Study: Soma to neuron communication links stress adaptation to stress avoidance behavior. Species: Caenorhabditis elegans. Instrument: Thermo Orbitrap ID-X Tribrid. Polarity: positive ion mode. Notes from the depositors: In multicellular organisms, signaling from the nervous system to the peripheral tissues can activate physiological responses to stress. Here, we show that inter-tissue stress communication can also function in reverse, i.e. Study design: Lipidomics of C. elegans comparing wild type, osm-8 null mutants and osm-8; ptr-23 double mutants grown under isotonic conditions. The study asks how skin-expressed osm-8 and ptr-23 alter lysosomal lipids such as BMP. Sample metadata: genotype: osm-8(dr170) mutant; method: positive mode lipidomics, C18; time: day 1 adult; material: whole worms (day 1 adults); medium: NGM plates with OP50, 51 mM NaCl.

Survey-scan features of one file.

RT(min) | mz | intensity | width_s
18.24 | 462.3060 | 3.8e5 | 129
18.24 | 418.2798 | 3.5e5 | 32
18.24 | 374.2536 | 3.3e5 | 58
18.24 | 506.3321 | 3.2e5 | 18
18.24 | 376.2691 | 3.0e5 | 9
18.24 | 450.3060 | 2.8e5 | 192
18.24 | 490.3373 | 2.7e5 | 21
18.24 | 504.3528 | 2.6e5 | 11
18.24 | 402.2849 | 2.4e5 | 129
18.24 | 358.2587 | 2.2e5 | 11
18.24 | 416.3005 | 2.2e5 | 15
18.24 | 504.3166 | 2.1e5 | 18
18.24 | 434.3109 | 2.1e5 | 12
18.24 | 522.3271 | 2.1e5 | 219
18.24 | 520.3477 | 2.1e5 | 11
18.24 | 488.3216 | 2.0e5 | 44
18.24 | 460.3267 | 2.0e5 | 12
18.24 | 430.3160 | 2.0e5 | 110
18.24 | 386.2537 | 1.9e5 | 297
18.24 | 344.2430 | 1.8e5 | 196
18.24 | 532.3476 | 1.8e5 | 11
18.24 | 362.2536 | 1.8e5 | 62
18.24 | 404.3004 | 1.7e5 | 11
18.24 | 518.3321 | 1.7e5 | 18
18.24 | 472.3266 | 1.6e5 | 18
18.24 | 400.2692 | 1.5e5 | 125
18.24 | 405.2674 | 1.5e5 | 9
18.24 | 428.3004 | 1.4e5 | 23
18.24 | 342.2274 | 1.4e5 | 14
18.24 | 480.3163 | 1.3e5 | 12
18.24 | 486.3424 | 1.3e5 | 14
18.24 | 562.3582 | 1.3e5 | 27
18.24 | 400.3420 | 1.2e5 | 14
18.24 | 546.3273 | 1.2e5 | 17
18.24 | 327.1800 | 1.1e5 | 21
18.24 | 394.2796 | 1.1e5 | 11
18.24 | 455.2251 | 1.0e5 | 268
18.24 | 532.3842 | 1.0e5 | 11
18.24 | 560.3789 | 9.9e4 | 27
18.24 | 516.3164 | 9.8e4 | 122
18.24 | 442.2645 | 9.7e4 | 14
18.24 | 442.3161 | 9.6e4 | 26
18.24 | 310.2352 | 9.0e4 | 152
18.27 | 859.7254 | 5.9e5 | 8
18.27 | 714.6241 | 5.6e5 | 14
18.27 | 388.2692 | 5.5e5 | 17
18.27 | 432.2954 | 5.0e5 | 14
18.27 | 753.7437 | 4.9e5 | 5
18.27 | 764.5736 | 4.3e5 | 11
18.27 | 406.2797 | 3.2e5 | 96
18.27 | 434.2747 | 2.7e5 | 326
18.27 | 719.5792 | 2.6e5 | 15
18.27 | 372.2743 | 2.1e5 | 41
18.27 | 464.3215 | 2.0e5 | 15
18.27 | 492.3163 | 1.8e5 | 29
18.27 | 458.3111 | 1.8e5 | 11
18.27 | 474.3060 | 1.4e5 | 318
18.27 | 436.2902 | 1.2e5 | 234
18.27 | 516.3529 | 1.2e5 | 12
18.27 | 502.3008 | 1.2e5 | 53
18.27 | 500.3217 | 1.2e5 | 18
18.27 | 534.3634 | 1.2e5 | 12
18.27 | 322.2223 | 1.0e5 | 17
18.27 | 564.3375 | 1.0e5 | 29
18.27 | 470.3111 | 9.9e4 | 11
18.27 | 524.3425 | 9.2e4 | 12
18.27 | 408.2954 | 9.0e4 | 21
18.27 | 594.3483 | 8.7e4 | 29
18.30 | 725.6650 | 4.8e5 | 6
18.30 | 710.6767 | 3.1e5 | 6
18.30 | 604.6022 | 3.0e5 | 6
18.30 | 679.5868 | 2.2e5 | 8
18.30 | 644.5946 | 1.9e5 | 6
18.30 | 510.2908 | 1.1e5 | 12
18.30 | 552.3378 | 9.2e4 | 37
18.32 | 770.7229 | 5.9e5 | 6
18.32 | 742.6913 | 2.3e5 | 9
18.32 | 783.7183 | 1.8e5 | 6
18.35 | 742.6555 | 2.3e5 | 9
18.35 | 697.5975 | 2.0e5 | 6
18.37 | 842.7072 | 7.7e5 | 8
18.37 | 720.6132 | 3.1e5 | 5
18.37 | 607.5658 | 2.0e5 | 5
18.37 | 748.6459 | 1.7e5 | 8
18.37 | 706.6316 | 1.7e5 | 6
18.40 | 830.7187 | 1.1e5 | 18
18.42 | 828.6474 | 1.1e5 | 11
18.45 | 874.7327 | 1.4e5 | 14
18.45 | 329.1569 | 1.1e5 | 72
18.45 | 985.7942 | 1.1e5 | 6
18.50 | 666.6030 | 1.4e5 | 9
18.52 | 624.5924 | 3.3e5 | 9
18.55 | 720.6133 | 3.9e5 | 9
18.55 | 891.7513 | 9.4e4 | 17
18.58 | 648.6285 | 4.7e5 | 6
18.58 | 699.5530 | 4.3e5 | 6
18.58 | 636.6288 | 3.6e5 | 6
18.58 | 688.6211 | 3.3e5 | 8
18.58 | 840.6864 | 1.3e5 | 6
18.60 | 756.6708 | 5.4e5 | 5
18.63 | 784.7022 | 4.2e5 | 8
18.63 | 698.6654 | 4.0e5 | 6
18.63 | 856.7231 | 3.4e5 | 6
18.65 | 624.6286 | 2.5e5 | 6
18.65 | 999.8097 | 1.4e5 | 6
18.68 | 654.6394 | 1.8e5 | 6
18.68 | 843.7311 | 9.4e4 | 8
18.73 | 648.6286 | 7.8e5 | 6
18.73 | 688.6210 | 6.5e5 | 6
18.73 | 658.6106 | 3.3e5 | 6
18.73 | 618.6181 | 3.0e5 | 6
18.73 | 711.6971 | 2.1e5 | 6
18.75 | 694.6817 | 1.4e5 | 6
18.78 | 816.6473 | 2.6e5 | 8
18.80 | 734.6291 | 7.5e5 | 6
18.80 | 762.6604 | 3.1e5 | 5
18.83 | 736.6453 | 5.4e5 | 6
18.83 | 1030.7826 | 4.1e5 | 8
18.83 | 1004.7671 | 2.1e5 | 8
18.83 | 713.5686 | 1.9e5 | 6
18.83 | 656.5823 | 1.3e5 | 12
18.83 | 749.6395 | 1.3e5 | 6
18.86 | 682.5976 | 2.1e5 | 8
18.86 | 746.6288 | 1.3e5 | 15
18.88 | 626.6081 | 5.3e5 | 6
18.91 | 598.5767 | 5.0e5 | 6
18.91 | 581.5501 | 4.0e5 | 6
18.91 | 668.6553 | 2.6e5 | 6
18.93 | 772.6447 | 2.1e5 | 8
18.93 | 638.6080 | 2.0e5 | 6
18.93 | 800.6763 | 1.1e5 | 6
18.96 | 886.6915 | 2.0e5 | 5
19.01 | 962.7232 | 3.8e5 | 6
19.03 | 712.6811 | 3.7e5 | 6
19.03 | 1018.7828 | 3.1e5 | 14
19.03 | 1006.7826 | 9.6e4 | 9
19.03 | 830.6633 | 9.1e4 | 11
19.06 | 780.6286 | 7.6e5 | 6
19.06 | 722.6290 | 6.2e5 | 8
19.06 | 750.6603 | 2.9e5 | 6
19.06 | 609.5814 | 2.4e5 | 6
19.06 | 826.6908 | 1.7e5 | 6
19.08 | 762.6605 | 5.3e5 | 6
19.08 | 638.6442 | 4.8e5 | 11
19.08 | 760.6445 | 2.3e5 | 17
19.08 | 739.5844 | 2.0e5 | 6
19.11 | 696.6134 | 5.2e5 | 8
19.11 | 798.6606 | 2.7e5 | 8
19.11 | 724.6455 | 2.2e5 | 6
19.11 | 1013.8254 | 1.6e5 | 6
19.11 | 996.7986 | 1.1e5 | 6
19.13 | 647.5583 | 5.5e5 | 6
19.13 | 607.5656 | 4.9e5 | 6
19.13 | 662.6444 | 4.7e5 | 11
19.13 | 702.6368 | 3.1e5 | 11
19.13 | 670.6343 | 3.0e5 | 6
19.16 | 650.6445 | 3.0e5 | 6
19.16 | 812.6546 | 2.4e5 | 6
19.18 | 712.6810 | 4.3e5 | 6
19.18 | 596.5974 | 2.1e5 | 9
19.21 | 626.6081 | 4.4e5 | 6
19.21 | 682.6340 | 2.9e5 | 6
19.21 | 631.5632 | 1.6e5 | 14
19.21 | 856.6790 | 1.1e5 | 8
19.21 | 761.6478 | 9.4e4 | 27
19.24 | 750.6608 | 3.1e5 | 6
19.24 | 994.7829 | 1.2e5 | 9
19.24 | 727.5843 | 1.2e5 | 20
19.24 | 862.6918 | 1.2e5 | 14
19.29 | 938.7223 | 3.0e5 | 6
19.29 | 956.7671 | 1.3e5 | 8
19.29 | 1044.7984 | 1.2e5 | 5
19.29 | 966.7522 | 9.2e4 | 9
19.31 | 753.5997 | 6.5e5 | 6
19.31 | 789.6711 | 4.9e5 | 6
19.31 | 818.7230 | 3.0e5 | 5
19.31 | 984.7972 | 1.5e5 | 6
19.34 | 714.6391 | 7.8e5 | 6
19.34 | 742.6707 | 5.4e5 | 5
19.34 | 710.6288 | 1.4e5 | 15
19.36 | 965.7422 | 1.7e5 | 14
19.39 | 824.6758 | 2.8e5 | 9
19.39 | 1008.7987 | 2.5e5 | 8
19.41 | 722.6289 | 7.7e5 | 8
19.41 | 786.6603 | 3.7e5 | 8
19.41 | 900.7071 | 3.5e5 | 6
19.41 | 802.6921 | 2.4e5 | 14
19.41 | 751.6620 | 2.0e5 | 6
19.41 | 890.7801 | 1.9e5 | 9
19.41 | 918.8104 | 1.1e5 | 6
19.41 | 792.7071 | 8.7e4 | 14
19.44 | 838.6699 | 8.6e5 | 5
19.44 | 795.6282 | 8.3e5 | 6
19.44 | 774.6602 | 5.9e5 | 15
19.44 | 662.6440 | 9.1e4 | 6
19.46 | 1020.7973 | 1.1e5 | 12
19.49 | 1032.7981 | 5.2e5 | 6
19.49 | 850.6912 | 1.5e5 | 15
19.51 | 982.7830 | 2.5e5 | 14
19.51 | 964.7382 | 2.3e5 | 5
19.54 | 413.2660 | 6.2e5 | 306
19.54 | 726.6967 | 3.1e5 | 9
19.54 | 844.6779 | 1.3e5 | 6
19.54 | 665.6637 | 1.1e5 | 12
19.56 | 776.6761 | 7.8e5 | 6
19.56 | 753.5998 | 2.5e5 | 6
19.56 | 982.8193 | 2.0e5 | 6
19.56 | 840.7078 | 1.8e5 | 8
19.56 | 904.7962 | 1.5e5 | 20
19.59 | 764.6762 | 5.5e5 | 9
19.59 | 914.7226 | 5.0e5 | 8
19.59 | 812.6757 | 3.8e5 | 11
19.59 | 888.7072 | 3.0e5 | 6
19.59 | 877.7105 | 1.9e5 | 12
19.59 | 741.6001 | 1.7e5 | 18
19.62 | 800.6760 | 7.5e5 | 8
19.62 | 690.6393 | 3.5e5 | 6
19.62 | 828.7076 | 3.4e5 | 8
19.62 | 956.8031 | 1.3e5 | 8
19.62 | 888.7647 | 1.2e5 | 11
19.62 | 805.6310 | 1.0e5 | 11
19.62 | 917.7991 | 8.7e4 | 9
19.64 | 968.8037 | 5.1e5 | 6
19.64 | 718.5379 | 1.7e5 | 6
19.64 | 1013.8612 | 1.5e5 | 9
19.64 | 712.6450 | 1.0e5 | 11
19.67 | 996.7988 | 6.9e5 | 8
19.67 | 876.7069 | 3.1e5 | 12
19.67 | 864.7069 | 2.8e5 | 15
19.67 | 684.6134 | 2.0e5 | 12
19.69 | 940.7387 | 7.8e5 | 6
19.69 | 676.6600 | 5.6e5 | 5
19.69 | 968.7696 | 3.0e5 | 6
19.69 | 970.7820 | 2.7e5 | 6
19.72 | 858.6940 | 2.4e5 | 6
19.72 | 678.6759 | 2.0e5 | 6
19.74 | 832.7386 | 8.9e5 | 6
19.74 | 789.6792 | 6.6e5 | 12
19.74 | 846.7539 | 4.6e5 | 6
19.74 | 902.7800 | 2.0e5 | 11
19.74 | 930.8117 | 1.2e5 | 23
19.77 | 826.6916 | 6.4e5 | 11
19.77 | 970.8190 | 5.5e5 | 9
19.77 | 813.6796 | 2.0e5 | 5
19.77 | 1022.8142 | 1.7e5 | 12
19.77 | 992.8019 | 1.6e5 | 6
19.79 | 838.6913 | 4.5e5 | 6
19.79 | 930.7531 | 3.5e5 | 9
19.79 | 966.7543 | 3.4e5 | 6
19.79 | 1016.8035 | 2.6e5 | 6
19.79 | 1097.9189 | 1.5e5 | 17
19.79 | 907.6779 | 1.4e5 | 6
19.79 | 666.6753 | 1.2e5 | 11
19.79 | 1032.7964 | 1.2e5 | 9
19.79 | 438.3487 | 9.6e4 | 120
19.79 | 744.6861 | 8.8e4 | 8
19.82 | 890.7226 | 4.3e5 | 17
19.82 | 678.6390 | 3.3e5 | 9
19.82 | 724.6446 | 3.1e5 | 8
19.82 | 706.6704 | 2.4e5 | 6
19.82 | 716.6547 | 1.9e5 | 6
19.82 | 793.6313 | 1.4e5 | 12
19.82 | 748.7173 | 1.1e5 | 6
19.82 | 1034.8123 | 9.0e4 | 11
19.84 | 984.7988 | 5.3e5 | 9
19.84 | 702.6757 | 1.1e5 | 12
19.84 | 872.7094 | 9.6e4 | 9
19.87 | 779.6944 | 6.1e5 | 8
19.87 | 755.6152 | 3.7e5 | 8
19.87 | 821.7415 | 1.5e5 | 11
19.92 | 846.7538 | 8.2e5 | 8
19.92 | 806.7136 | 6.1e5 | 8
19.92 | 918.8112 | 2.4e5 | 11
19.92 | 890.7800 | 1.6e5 | 32
19.92 | 888.7647 | 9.7e4 | 17
19.94 | 998.8143 | 5.6e5 | 15
19.94 | 624.6284 | 2.7e5 | 11
19.94 | 414.2694 | 2.1e5 | 295
19.94 | 892.7955 | 1.7e5 | 9
19.94 | 882.7431 | 1.3e5 | 8
19.94 | 1085.9189 | 1.1e5 | 20
19.94 | 857.6616 | 9.8e4 | 9
19.97 | 830.7226 | 8.4e5 | 11
19.97 | 666.6393 | 5.3e5 | 6
19.97 | 969.7669 | 3.0e5 | 6
19.97 | 707.6700 | 1.2e5 | 14
19.97 | 819.6467 | 1.1e5 | 12
19.97 | 844.7230 | 1.1e5 | 6
20.00 | 738.6604 | 3.2e5 | 12
20.00 | 807.6468 | 1.9e5 | 9
20.00 | 883.6780 | 9.4e4 | 8
20.02 | 762.7330 | 8.1e5 | 6
20.02 | 733.6814 | 5.0e5 | 6
20.02 | 664.6598 | 4.2e5 | 9
20.02 | 734.7381 | 3.4e5 | 8
20.02 | 776.7485 | 3.4e5 | 6
20.02 | 675.6282 | 3.3e5 | 6
20.02 | 692.6914 | 3.2e5 | 9
20.02 | 769.6311 | 2.7e5 | 9
20.02 | 690.6753 | 2.2e5 | 6
20.02 | 794.7114 | 2.1e5 | 15
20.02 | 647.6334 | 2.1e5 | 8
20.02 | 705.6862 | 1.5e5 | 8
20.02 | 450.3575 | 1.4e5 | 170
20.02 | 1010.8492 | 9.5e4 | 8
20.05 | 906.8114 | 2.2e5 | 8
20.05 | 932.8265 | 1.7e5 | 15
20.05 | 944.8266 | 8.8e4 | 23
20.07 | 970.7849 | 7.4e5 | 8
20.07 | 1018.8177 | 2.1e5 | 9
20.07 | 982.8181 | 1.9e5 | 6
20.07 | 916.7958 | 1.7e5 | 39
20.07 | 1111.9347 | 1.5e5 | 11
20.07 | 845.6620 | 1.3e5 | 8
20.07 | 870.7404 | 1.1e5 | 8
20.07 | 896.7610 | 8.9e4 | 11
20.10 | 1024.8295 | 7.8e5 | 6
20.10 | 968.7698 | 2.1e5 | 11
20.10 | 945.8299 | 1.0e5 | 9
20.12 | 762.7691 | 6.1e5 | 6
20.12 | 933.7708 | 5.4e5 | 8
20.12 | 661.6492 | 5.3e5 | 6
20.12 | 909.6935 | 2.2e5 | 6
20.12 | 833.6627 | 1.5e5 | 11
20.12 | 897.6932 | 1.3e5 | 8
20.12 | 858.7424 | 1.2e5 | 12
20.12 | 703.5393 | 9.4e4 | 74
20.15 | 752.6757 | 7.3e5 | 9
20.15 | 719.7021 | 5.3e5 | 5
20.15 | 718.6705 | 4.6e5 | 8
20.15 | 998.8494 | 3.9e5 | 6
20.17 | 994.8190 | 4.7e5 | 8
20.17 | 970.8185 | 2.1e5 | 9
20.17 | 884.7585 | 2.0e5 | 9
20.17 | 859.6781 | 1.8e5 | 9
20.17 | 935.7090 | 1.5e5 | 9
20.17 | 1095.9398 | 1.3e5 | 11
20.17 | 923.7093 | 1.2e5 | 8
20.17 | 1081.9246 | 1.1e5 | 11
20.20 | 832.7199 | 7.4e5 | 6
20.20 | 930.8107 | 1.6e5 | 9
20.20 | 914.7800 | 1.0e5 | 24
20.20 | 502.3736 | 8.9e4 | 44
20.22 | 1012.8300 | 5.3e5 | 8
20.22 | 1113.9492 | 1.6e5 | 6
20.22 | 1099.9330 | 1.5e5 | 11
20.22 | 871.6779 | 1.2e5 | 18
20.22 | 905.7989 | 1.0e5 | 24
20.25 | 959.7881 | 3.8e5 | 11
20.25 | 972.8006 | 3.8e5 | 15
20.25 | 821.6625 | 2.9e5 | 8
20.25 | 887.7886 | 2.3e5 | 8
20.25 | 1020.8332 | 1.8e5 | 11
20.25 | 740.6756 | 1.3e5 | 12
20.25 | 876.7643 | 1.2e5 | 39
20.25 | 386.2899 | 1.1e5 | 44
20.25 | 936.7126 | 1.0e5 | 8
20.27 | 982.8193 | 4.6e5 | 9
20.27 | 1069.9243 | 1.4e5 | 17
20.27 | 946.8425 | 9.0e4 | 8
20.30 | 706.6706 | 7.5e5 | 6
20.30 | 721.6812 | 7.1e5 | 6
20.30 | 685.6099 | 4.3e5 | 6
20.30 | 928.7958 | 1.3e5 | 20
20.30 | 488.3944 | 1.3e5 | 189
20.30 | 415.2113 | 1.3e5 | 72
20.30 | 744.6862 | 1.2e5 | 8
20.30 | 419.3153 | 9.5e4 | 91
20.32 | 846.7343 | 6.3e5 | 6
20.32 | 783.6468 | 5.2e5 | 8
20.32 | 885.6937 | 2.8e5 | 11
20.32 | 910.7757 | 2.6e5 | 11
20.32 | 1008.8351 | 2.2e5 | 8
20.32 | 1038.8452 | 1.9e5 | 9
20.32 | 926.7815 | 1.4e5 | 6
20.32 | 919.8144 | 1.4e5 | 18
20.32 | 497.4239 | 1.2e5 | 44
20.35 | 984.8005 | 4.7e5 | 9
20.35 | 985.8383 | 3.8e5 | 9
20.35 | 835.6778 | 3.8e5 | 8
20.35 | 847.6777 | 2.6e5 | 9
20.37 | 911.7089 | 3.9e5 | 6
20.37 | 976.8326 | 3.5e5 | 6
20.37 | 901.8045 | 2.9e5 | 11
20.37 | 1026.8458 | 1.8e5 | 12
20.37 | 1111.9712 | 1.5e5 | 21
20.40 | 927.8192 | 2.8e5 | 17
20.40 | 837.7721 | 1.4e5 | 12
20.40 | 892.7951 | 1.2e5 | 23
20.42 | 720.7218 | 8.0e5 | 6
20.42 | 1097.9553 | 6.9e5 | 6
20.42 | 1083.9402 | 5.9e5 | 6
20.42 | 984.8343 | 5.9e5 | 11
20.42 | 675.6647 | 5.1e5 | 6
20.42 | 797.6626 | 4.6e5 | 6
20.42 | 668.6552 | 3.9e5 | 5
20.42 | 733.7188 | 2.9e5 | 8
20.42 | 873.6937 | 2.9e5 | 8
20.42 | 1022.8500 | 2.2e5 | 14
20.42 | 1071.9391 | 1.9e5 | 11
